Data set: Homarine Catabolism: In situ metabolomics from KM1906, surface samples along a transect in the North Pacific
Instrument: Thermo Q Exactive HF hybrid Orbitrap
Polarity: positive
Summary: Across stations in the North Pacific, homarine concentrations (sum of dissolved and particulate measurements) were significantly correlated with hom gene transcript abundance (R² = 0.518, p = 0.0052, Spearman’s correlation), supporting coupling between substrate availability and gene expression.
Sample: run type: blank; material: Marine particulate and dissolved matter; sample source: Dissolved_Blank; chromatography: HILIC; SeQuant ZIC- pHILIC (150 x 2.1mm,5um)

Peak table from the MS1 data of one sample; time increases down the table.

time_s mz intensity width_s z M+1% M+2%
467 284.295 1.7e4 8 - - -
467 144.102 1.6e4 10 - - -
468 93.138 5.0e4 28 - - -
468 141.034 3.6e4 22 - - -
468 445.165 3.0e4 17 - - -
468 162.111 2.5e4 13 - - -
468 479.864 1.8e4 20 - - -
468 262.176 1.6e4 11 - - -
468 402.885 1.6e4 9 - - -
468 192.092 1.5e4 8 - - -
469 82.066 1.6e4 10 - - -
470 252.080 1.9e4 15 - - -
470 98.090 1.6e4 7 - - -
471 115.046 5.9e4 22 - - -
471 138.136 5.2e4 21 - - -
471 319.055 1.8e4 27 - - -
471 92.131 1.6e4 16 - - -
471 126.074 1.5e4 33 - - -
472 352.909 1.9e4 24 - - -
472 147.066 1.8e4 9 - - -
472 130.123 1.7e4 21 - - -
472 136.076 1.6e4 38 - - -
472 232.113 1.5e4 8 - - -
472 129.102 1.5e4 8 - - -
473 230.098 2.0e4 16 - - -
473 80.948 1.7e4 28 - - -
473 179.064 1.5e4 16 - - -
473 183.149 1.5e4 11 - - -
473 78.956 1.5e4 13 - - -
474 116.053 2.2e4 45 - - -
474 167.045 1.8e4 21 - - -
475 216.066 3.9e4 34 - - -
475 217.061 2.0e4 28 - - -
476 438.829 1.6e4 7 - - -
477 143.107 2.0e4 30 - - -
477 105.070 1.4e4 17 - - -
477 209.119 1.9e4 13 - - -
477 122.060 1.7e4 43 - - -
477 330.264 1.7e4 10 - - -
478 211.096 1.7e4 28 - - -
478 130.061 1.5e4 16 - - -
478 129.077 1.5e4 11 - - -
479 200.071 4.1e4 20 - - -
479 162.112 2.9e4 7 - - -
479 279.903 2.1e4 24 - - -
479 165.139 1.8e4 27 - - -
479 71.050 1.7e4 22 - - -
479 150.128 1.5e4 21 - - -
480 155.154 2.3e4 37 - - -
480 473.897 1.7e4 7 - - -
481 148.034 3.4e4 46 - - -
482 124.100 6.4e4 19 - - -
482 142.080 3.7e4 17 - - -
482 210.930 1.5e4 19 - - -
483 140.082 2.0e4 30 - - -
483 264.159 1.9e4 14 - - -
483 122.071 1.8e4 20 - - -
483 222.950 1.5e4 16 - - -
483 126.091 1.5e4 12 - - -
484 138.055 8.3e4 26 - - -
484 84.081 1.7e4 19 - - -
484 217.159 1.5e4 7 - - -
484 152.128 1.5e4 26 - - -
485 162.113 3.9e4 12 - - -
485 145.985 2.0e4 100 - - -
486 160.023 1.6e4 20 - - -
486 104.037 1.6e4 8 - - -
487 168.065 3.5e4 22 - - -
487 98.090 2.0e4 15 - - -
487 136.062 1.8e4 41 - - -
487 105.070 1.6e4 13 - - -
488 164.053 3.0e4 19 - - -
488 97.065 2.4e4 31 - - -
488 109.065 1.7e4 21 - - -
489 142.004 1.7e4 19 - - -
490 211.108 2.9e4 20 - - -
490 198.128 1.9e4 40 - - -
490 95.019 1.7e4 42 - - -
490 114.066 1.7e4 11 - - -
490 337.983 4.8e4 20 - - -
490 360.180 2.1e4 49 - - -
490 147.973 1.8e4 18 - - -
491 134.081 4.8e4 18 - - -
491 165.924 2.9e4 23 - - -
491 164.045 2.3e4 18 - - -
491 355.934 2.0e4 101 - - -
491 207.040 1.9e4 13 - - -
491 439.891 1.8e4 12 - - -
491 366.373 1.8e4 25 - - -
491 244.264 1.6e4 31 - - -
491 144.102 1.5e4 15 - - -
492 105.034 2.1e4 38 - - -
492 520.355 1.7e4 12 - - -
492 106.065 1.5e4 17 - - -
493 149.971 2.1e4 11 - - -
493 191.045 1.4e4 12 - - -
494 195.088 3.5e4 101 - - -
494 234.185 3.4e4 122 - - -
494 167.922 3.0e4 19 - - -
494 133.105 1.8e4 43 - - -
494 479.865 1.8e4 9 - - -
494 206.045 1.7e4 19 - - -
494 121.040 1.7e4 9 - - -
494 213.113 1.6e4 11 - - -
494 537.166 1.5e4 15 - - -
495 422.845 2.1e4 11 - - -
495 142.869 2.0e4 11 - - -
496 167.045 4.1e4 19 - - -
496 106.053 2.2e4 87 - - -
496 105.068 1.9e4 54 - - -
496 127.075 1.5e4 12 - - -
497 222.112 5.4e4 22 - - -
497 212.212 3.3e4 124 - - -
497 157.097 2.1e4 65 - - -
497 278.211 1.9e4 22 - - -
497 204.053 1.7e4 7 - - -
497 192.138 1.5e4 7 - - -
498 397.916 2.0e4 37 - - -
498 117.066 1.8e4 39 - - -
498 117.111 1.6e4 26 - - -
499 132.066 1.8e4 17 - - -
499 166.086 1.7e4 19 - - -
499 170.154 1.5e4 20 - - -
500 335.986 3.5e4 20 - - -
500 140.053 3.0e4 18 - - -
500 149.035 2.6e4 19 - - -
500 144.081 2.2e4 21 - - -
500 150.091 1.8e4 46 - - -
500 139.075 1.5e4 18 - - -
502 233.055 1.7e4 18 - - -
502 227.299 1.7e4 7 - - -
502 475.893 1.7e4 43 - - -
503 114.055 2.1e4 24 - - -
503 121.040 1.8e4 9 - - -
503 111.069 1.6e4 18 - - -
504 153.127 1.6e4 9 - - -
504 93.045 3.3e4 61 - - -
504 178.107 2.1e4 21 - - -
504 289.248 1.9e4 50 - - -
504 208.170 1.9e4 22 - - -
504 229.199 1.4e4 12 - - -
505 318.939 2.2e4 17 - - -
505 212.165 1.8e4 24 - - -
505 180.102 1.5e4 10 - - -
506 156.051 4.3e4 19 - - -
506 60.058 4.2e4 15 - - -
506 156.038 2.3e4 23 - - -
506 113.033 2.1e4 22 - - -
506 106.075 2.1e4 82 - - -
506 180.982 1.7e4 47 - - -
506 123.080 1.6e4 6 - - -
506 128.143 1.6e4 6 - - -
507 218.062 3.9e4 17 - - -
507 228.143 1.9e4 14 - - -
507 216.107 1.6e4 14 - - -
507 126.074 1.5e4 19 - - -
508 154.057 6.3e4 19 - - -
508 294.076 4.1e4 25 - - -
508 258.117 4.0e4 22 - - -
508 107.049 3.4e4 23 - - -
508 199.018 2.8e4 16 - - -
508 189.066 2.1e4 16 - - -
509 138.028 3.5e4 20 - - -
509 276.128 2.0e4 14 - - -
509 185.076 1.8e4 10 - - -
509 343.154 1.8e4 6 - - -
509 149.100 1.7e4 17 - - -
509 102.067 1.7e4 42 - - -
509 331.083 1.7e4 7 - - -
510 193.010 5.0e4 21 - - -
510 136.062 2.1e4 79 - - -
510 144.063 1.7e4 13 - - -
510 200.058 1.5e4 6 - - -
511 183.102 2.0e4 57 - - -
511 196.080 1.9e4 43 - - -
511 208.191 1.8e4 6 - - -
511 176.039 1.7e4 15 - - -
511 479.864 1.5e4 13 - - -
512 136.039 3.1e4 15 - - -
512 268.060 2.6e4 11 - - -
512 157.074 2.0e4 18 - - -
512 340.348 1.9e4 64 - - -
513 129.102 3.0e4 28 - - -
513 234.918 2.5e4 46 - - -
513 152.057 2.2e4 33 - - -
513 227.200 1.7e4 53 - - -
514 278.202 1.8e4 9 - - -
515 128.071 1.6e4 36 - - -
516 79.125 2.8e4 17 - - -
516 109.065 1.5e4 15 - - -
516 366.373 1.5e4 14 - - -
517 125.130 7.6e4 17 - - -
517 236.149 2.2e4 18 - - -
517 430.024 1.9e4 25 - - -
517 145.170 1.8e4 27 - - -
517 210.093 1.7e4 13 - - -
517 222.950 1.7e4 36 - - -
517 208.170 1.5e4 9 - - -
518 235.081 5.9e4 208 - - -
518 416.847 2.8e4 34 - - -
